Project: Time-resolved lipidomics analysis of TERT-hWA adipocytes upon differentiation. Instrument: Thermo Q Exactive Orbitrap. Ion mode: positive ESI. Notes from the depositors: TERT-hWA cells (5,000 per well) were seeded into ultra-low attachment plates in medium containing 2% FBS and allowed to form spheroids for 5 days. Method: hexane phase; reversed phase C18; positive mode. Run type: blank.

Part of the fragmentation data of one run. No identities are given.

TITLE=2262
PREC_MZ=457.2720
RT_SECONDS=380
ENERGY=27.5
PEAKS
| 70.0560 | 16 |
| 80.9486 | 32 |
| 92.0508 | 14 |
| 97.0067 | 71 |
| 126.1033 | 16 |
| 164.9210 | 17 |
| 274.2571 | 17 |
| 457.2778 | 100 |

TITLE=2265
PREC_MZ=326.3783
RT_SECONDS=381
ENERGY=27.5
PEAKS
| 57.0344 | 1 |
| 59.0499 | 3 |
| 80.9485 | 2 |
| 82.9454 | 1 |
| 88.0764 | 3 |
| 97.0053 | 2 |
| 97.0087 | 3 |
| 98.9848 | 41 |
| 116.9955 | 1 |
| 117.0915 | 2 |
| 159.0421 | 9 |
| 174.9926 | 7 |
| 186.1858 | 2 |
| 233.0370 | 2 |
| 251.0008 | 1 |
| 313.0396 | 1 |
| 317.7263 | 1 |
| 326.3786 | 100 |

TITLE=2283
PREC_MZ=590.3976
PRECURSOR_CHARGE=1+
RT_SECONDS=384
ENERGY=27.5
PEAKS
| 97.0070 | 32 |
| 100.9097 | 5 |
| 112.9030 | 6 |
| 144.8324 | 6 |
| 307.1089 | 12 |
| 363.1726 | 100 |
| 419.2355 | 37 |
| 423.2304 | 21 |
| 433.2151 | 16 |
| 479.2940 | 11 |
| 489.2770 | 35 |
| 507.9415 | 6 |
| 545.3398 | 15 |

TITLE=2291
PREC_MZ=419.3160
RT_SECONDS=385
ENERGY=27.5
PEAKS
| 57.0708 | 42 |
| 71.0863 | 100 |
| 85.1019 | 54 |
| 97.0073 | 3 |
| 127.1486 | 3 |
| 149.0236 | 56 |
| 167.0342 | 6 |
| 191.0705 | 8 |
| 209.0811 | 10 |

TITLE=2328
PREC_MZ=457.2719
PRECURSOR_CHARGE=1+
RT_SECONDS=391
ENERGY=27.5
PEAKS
| 90.9772 | 19 |
| 97.0056 | 27 |
| 97.0086 | 28 |
| 108.8626 | 16 |
| 164.9206 | 17 |
| 306.2608 | 15 |
| 313.1390 | 19 |
| 355.4188 | 16 |
| 386.2692 | 15 |
| 398.1728 | 19 |
| 457.2779 | 100 |

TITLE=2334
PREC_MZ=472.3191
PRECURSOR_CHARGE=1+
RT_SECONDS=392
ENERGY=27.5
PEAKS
| 57.0707 | 2 |
| 74.0972 | 2 |
| 80.9485 | 3 |
| 90.9774 | 1 |
| 97.0069 | 6 |
| 104.9323 | 1 |
| 118.1270 | 1 |
| 172.8331 | 1 |
| 204.1393 | 1 |
| 218.0652 | 1 |
| 218.9212 | 1 |
| 257.1453 | 1 |
| 278.8957 | 1 |
| 331.2210 | 2 |
| 407.8187 | 1 |
| 472.3195 | 100 |

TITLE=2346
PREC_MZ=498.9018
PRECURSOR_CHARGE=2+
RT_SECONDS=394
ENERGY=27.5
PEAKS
| 74.0972 | 7 |
| 80.9485 | 3 |
| 89.0604 | 4 |
| 90.9773 | 32 |
| 97.0074 | 8 |
| 105.0705 | 5 |
| 132.2923 | 2 |
| 158.9644 | 59 |
| 164.9205 | 4 |
| 226.9519 | 100 |
| 516.6842 | 2 |

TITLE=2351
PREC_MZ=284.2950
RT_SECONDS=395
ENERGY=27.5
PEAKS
| 62.9826 | 1 |
| 63.0003 | 1 |
| 65.9450 | 13 |
| 71.0500 | 1 |
| 80.9486 | 12 |
| 89.0604 | 2 |
| 90.9773 | 6 |
| 97.0062 | 3 |
| 109.1018 | 1 |
| 147.9984 | 10 |
| 155.0077 | 1 |
| 164.9207 | 7 |
| 172.2058 | 1 |
| 239.1490 | 1 |
| 284.2954 | 100 |

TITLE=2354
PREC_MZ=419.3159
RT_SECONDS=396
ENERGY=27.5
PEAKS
| 57.0708 | 47 |
| 71.0863 | 100 |
| 85.1019 | 64 |
| 97.0075 | 3 |
| 127.1485 | 3 |
| 149.0237 | 65 |
| 164.9210 | 3 |
| 167.0343 | 5 |
| 191.0707 | 10 |
| 209.0815 | 12 |
| 251.0476 | 2 |
| 307.1104 | 2 |
| 419.3124 | 5 |

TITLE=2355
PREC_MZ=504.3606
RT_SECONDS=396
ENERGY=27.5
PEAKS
| 66.0255 | 12 |
| 66.0275 | 8 |
| 232.9081 | 8 |
| 291.1150 | 12 |
| 307.1097 | 19 |
| 308.1134 | 22 |
| 335.1415 | 12 |
| 336.1447 | 17 |
| 347.1774 | 58 |
| 363.1725 | 18 |
| 364.1758 | 42 |
| 391.2042 | 40 |
| 392.2072 | 100 |
| 403.2401 | 14 |
| 407.2356 | 15 |
| 424.2331 | 9 |
| 448.2701 | 33 |
| 452.2649 | 10 |

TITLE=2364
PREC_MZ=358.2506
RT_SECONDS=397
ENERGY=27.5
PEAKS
| 50.0298 | 9 |
| 56.9703 | 8 |
| 65.9670 | 100 |
| 79.9668 | 8 |
| 90.8676 | 8 |
| 91.0549 | 93 |
| 96.9225 | 12 |
| 97.0070 | 36 |
| 101.8673 | 9 |
| 149.0238 | 48 |
| 164.9211 | 51 |
| 215.0836 | 55 |
| 222.8795 | 28 |
| 275.1417 | 11 |
| 331.2025 | 12 |
| 332.3787 | 9 |
| 352.1328 | 9 |

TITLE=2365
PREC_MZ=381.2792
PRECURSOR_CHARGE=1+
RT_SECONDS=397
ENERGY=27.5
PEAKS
| 57.0707 | 2 |
| 80.9485 | 5 |
| 81.0703 | 2 |
| 90.9771 | 2 |
| 97.0083 | 3 |
| 107.9676 | 2 |
| 123.1171 | 2 |
| 128.9537 | 3 |
| 164.9204 | 3 |
| 281.2832 | 2 |
| 325.2156 | 2 |
| 381.2794 | 100 |

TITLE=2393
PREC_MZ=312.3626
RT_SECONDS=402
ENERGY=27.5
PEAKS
| 90.9773 | 5 |
| 91.0549 | 4 |
| 97.0078 | 2 |
| 98.9847 | 2 |
| 107.9673 | 4 |
| 312.3628 | 100 |

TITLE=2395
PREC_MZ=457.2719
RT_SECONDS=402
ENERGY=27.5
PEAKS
| 57.0706 | 22 |
| 64.0635 | 14 |
| 80.9486 | 33 |
| 97.0062 | 34 |
| 97.0092 | 28 |
| 107.9674 | 20 |
| 119.9142 | 15 |
| 190.2153 | 14 |
| 246.1222 | 19 |
| 367.8815 | 15 |
| 367.9884 | 15 |
| 383.1949 | 15 |
| 449.3979 | 16 |
| 457.2779 | 100 |

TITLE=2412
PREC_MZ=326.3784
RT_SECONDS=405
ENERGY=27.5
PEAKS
| 59.0500 | 2 |
| 79.0539 | 1 |
| 80.9485 | 3 |
| 85.1019 | 1 |
| 88.0762 | 2 |
| 97.0083 | 4 |
| 98.9848 | 33 |
| 116.1375 | 1 |
| 117.0915 | 1 |
| 124.1084 | 1 |
| 159.0420 | 7 |
| 174.9926 | 5 |
| 186.1859 | 3 |
| 232.7713 | 1 |
| 233.0359 | 1 |
| 235.0502 | 2 |
| 277.1372 | 1 |
| 326.3786 | 100 |

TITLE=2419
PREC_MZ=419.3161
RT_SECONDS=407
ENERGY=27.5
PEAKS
| 57.0708 | 45 |
| 71.0864 | 100 |
| 80.9485 | 2 |
| 85.1019 | 56 |
| 97.0055 | 4 |
| 97.0090 | 5 |
| 127.1485 | 3 |
| 149.0237 | 87 |
| 164.9207 | 6 |
| 167.0344 | 8 |
| 191.0707 | 13 |
| 209.0812 | 14 |

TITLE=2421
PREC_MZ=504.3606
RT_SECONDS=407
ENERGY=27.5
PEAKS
| 66.0258 | 29 |
| 66.0278 | 22 |
| 96.9223 | 9 |
| 97.0073 | 19 |
| 164.9211 | 14 |
| 232.9086 | 22 |
| 291.1149 | 18 |
| 300.8962 | 19 |
| 335.1411 | 5 |
| 347.1777 | 100 |
| 364.1756 | 9 |
| 391.2039 | 11 |
| 392.2069 | 22 |
| 403.2399 | 30 |
| 407.2361 | 25 |
| 448.2702 | 10 |
| 463.2976 | 9 |
| 466.5291 | 5 |

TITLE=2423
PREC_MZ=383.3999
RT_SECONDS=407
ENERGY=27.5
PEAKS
| 79.9646 | 24 |
| 81.0706 | 30 |
| 92.0940 | 24 |
| 97.0061 | 42 |
| 120.8985 | 23 |
| 121.0631 | 27 |
| 128.9544 | 25 |
| 145.0962 | 25 |
| 164.9211 | 37 |
| 183.8928 | 22 |
| 267.1213 | 56 |
| 327.1416 | 100 |
| 341.0593 | 29 |
| 360.3208 | 29 |

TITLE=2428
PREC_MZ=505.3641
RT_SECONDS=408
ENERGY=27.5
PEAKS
| 80.9486 | 63 |
| 90.9773 | 38 |
| 96.9223 | 27 |
| 97.0082 | 88 |
| 107.9674 | 65 |
| 158.9646 | 74 |
| 164.9207 | 28 |
| 216.9234 | 100 |
| 226.9513 | 47 |
| 232.9087 | 90 |
| 246.2053 | 25 |
| 300.8958 | 31 |
| 312.7600 | 24 |
| 347.1776 | 71 |
| 348.1811 | 97 |
| 404.2431 | 47 |
| 408.2407 | 36 |
| 408.4041 | 24 |

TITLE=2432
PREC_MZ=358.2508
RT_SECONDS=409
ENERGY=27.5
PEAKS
| 90.9773 | 12 |
| 91.0549 | 100 |
| 96.9225 | 17 |
| 97.0064 | 20 |
| 97.0090 | 10 |
| 112.0978 | 8 |
| 149.0239 | 38 |
| 159.0207 | 10 |
| 164.9208 | 61 |
| 215.0837 | 53 |
| 222.8797 | 26 |
| 232.9086 | 17 |
| 275.1410 | 12 |
| 313.3305 | 11 |

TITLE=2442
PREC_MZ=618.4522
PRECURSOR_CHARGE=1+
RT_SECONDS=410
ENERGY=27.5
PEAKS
| 57.0708 | 32 |
| 97.0069 | 17 |
| 97.0097 | 5 |
| 102.1281 | 4 |
| 218.9201 | 4 |
| 245.1542 | 7 |
| 288.9219 | 4 |
| 293.0814 | 12 |
| 311.1644 | 7 |
| 349.1441 | 28 |
| 367.2279 | 6 |
| 405.2068 | 100 |
| 419.2597 | 5 |
| 433.2727 | 4 |
| 438.4017 | 4 |
| 461.2693 | 25 |
| 509.7489 | 5 |
| 573.3934 | 15 |

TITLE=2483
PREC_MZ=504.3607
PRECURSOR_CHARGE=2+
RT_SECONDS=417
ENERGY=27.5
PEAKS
| 96.9224 | 5 |
| 97.0070 | 22 |
| 164.9208 | 10 |
| 187.6476 | 5 |
| 232.8974 | 8 |
| 232.9082 | 29 |
| 291.1146 | 10 |
| 300.8956 | 31 |
| 347.1776 | 100 |
| 392.2070 | 18 |
| 403.2407 | 60 |
| 407.2356 | 23 |
| 448.2687 | 8 |
| 459.3026 | 21 |
| 463.2971 | 19 |
| 504.3608 | 6 |
| 519.3618 | 5 |
| 581.1004 | 5 |

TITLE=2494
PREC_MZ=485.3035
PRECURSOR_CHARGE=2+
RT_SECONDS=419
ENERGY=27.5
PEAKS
| 80.9485 | 54 |
| 90.9772 | 32 |
| 96.9221 | 32 |
| 97.0064 | 100 |
| 102.0920 | 56 |
| 128.9538 | 45 |
| 164.9208 | 93 |
| 206.8939 | 48 |
| 216.9232 | 50 |
| 222.8802 | 38 |
| 290.8663 | 47 |
| 318.1398 | 30 |
| 462.2741 | 29 |
| 485.3055 | 73 |
| 519.2441 | 29 |
| 831.1677 | 31 |
| 846.5485 | 31 |
| 930.7964 | 32 |

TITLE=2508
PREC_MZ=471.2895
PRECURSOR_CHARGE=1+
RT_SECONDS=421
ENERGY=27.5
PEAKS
| 53.9108 | 9 |
| 65.9269 | 16 |
| 65.9287 | 100 |
| 80.9486 | 35 |
| 82.9456 | 13 |
| 90.9773 | 23 |
| 97.0086 | 27 |
| 141.1088 | 9 |
| 158.9644 | 13 |
| 164.9208 | 9 |
| 175.8756 | 8 |
| 211.9044 | 9 |
| 216.9228 | 9 |
| 271.2460 | 12 |
| 290.6807 | 9 |
| 330.1762 | 12 |
| 407.4252 | 10 |
| 436.8732 | 8 |

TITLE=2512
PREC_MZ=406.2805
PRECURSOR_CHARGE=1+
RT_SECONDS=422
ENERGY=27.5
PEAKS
| 61.9158 | 25 |
| 80.9486 | 37 |
| 82.9455 | 29 |
| 97.0077 | 100 |
| 102.0922 | 34 |
| 150.0538 | 27 |
| 164.9209 | 88 |
| 185.0816 | 68 |
| 199.0402 | 32 |
| 207.0361 | 31 |
| 222.8799 | 70 |
| 244.8697 | 28 |
| 266.3160 | 31 |
| 335.7886 | 31 |
| 354.0037 | 29 |
| 359.0341 | 32 |
| 360.3227 | 44 |
| 392.2374 | 31 |

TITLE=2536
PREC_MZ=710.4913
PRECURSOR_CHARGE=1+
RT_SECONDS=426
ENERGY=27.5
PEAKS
| 71.9360 | 4 |
| 97.0062 | 2 |
| 479.2345 | 6 |
| 535.2982 | 33 |
| 591.3609 | 68 |
| 647.4236 | 100 |

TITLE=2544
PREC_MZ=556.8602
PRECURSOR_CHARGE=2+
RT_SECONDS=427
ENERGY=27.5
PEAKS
| 80.9485 | 17 |
| 87.0446 | 4 |
| 89.0603 | 15 |
| 90.9770 | 16 |
| 97.0064 | 7 |
| 97.0090 | 4 |
| 100.9007 | 3 |
| 123.2390 | 3 |
| 133.0861 | 27 |
| 158.9644 | 28 |
| 177.1123 | 12 |
| 216.9231 | 100 |
| 226.9517 | 98 |
| 292.8639 | 4 |
| 371.2282 | 6 |
| 389.2369 | 3 |
| 471.6304 | 4 |
| 501.3002 | 12 |

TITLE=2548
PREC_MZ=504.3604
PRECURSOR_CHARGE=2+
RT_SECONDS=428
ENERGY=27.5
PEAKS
| 96.9225 | 17 |
| 97.0062 | 13 |
| 97.0092 | 13 |
| 106.9513 | 11 |
| 164.9208 | 14 |
| 232.8977 | 13 |
| 232.9082 | 78 |
| 242.9261 | 9 |
| 300.8959 | 76 |
| 347.1778 | 100 |
| 392.2076 | 17 |
| 403.2401 | 77 |
| 407.2350 | 33 |
| 459.3028 | 22 |
| 463.2979 | 19 |
| 519.3603 | 11 |
| 627.6865 | 8 |
| 664.4151 | 8 |

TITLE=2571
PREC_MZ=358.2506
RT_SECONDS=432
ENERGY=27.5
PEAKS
| 91.0549 | 100 |
| 96.9223 | 14 |
| 97.0056 | 45 |
| 97.0091 | 43 |
| 110.8997 | 13 |
| 149.0236 | 57 |
| 159.0205 | 30 |
| 164.9209 | 98 |
| 215.0834 | 75 |
| 222.8795 | 21 |
| 275.1411 | 27 |
| 301.3253 | 13 |

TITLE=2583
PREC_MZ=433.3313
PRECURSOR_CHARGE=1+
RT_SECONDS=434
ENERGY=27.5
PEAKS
| 57.0708 | 49 |
| 59.0500 | 4 |
| 71.0863 | 100 |
| 85.1019 | 66 |
| 90.9772 | 7 |
| 97.0065 | 12 |
| 97.0093 | 4 |
| 99.1175 | 7 |
| 149.0237 | 71 |
| 158.9645 | 4 |
| 164.9212 | 5 |
| 167.0344 | 6 |
| 191.0707 | 12 |
| 209.0813 | 19 |
| 282.8987 | 4 |
| 284.2310 | 3 |
| 312.1461 | 3 |
| 433.3294 | 78 |
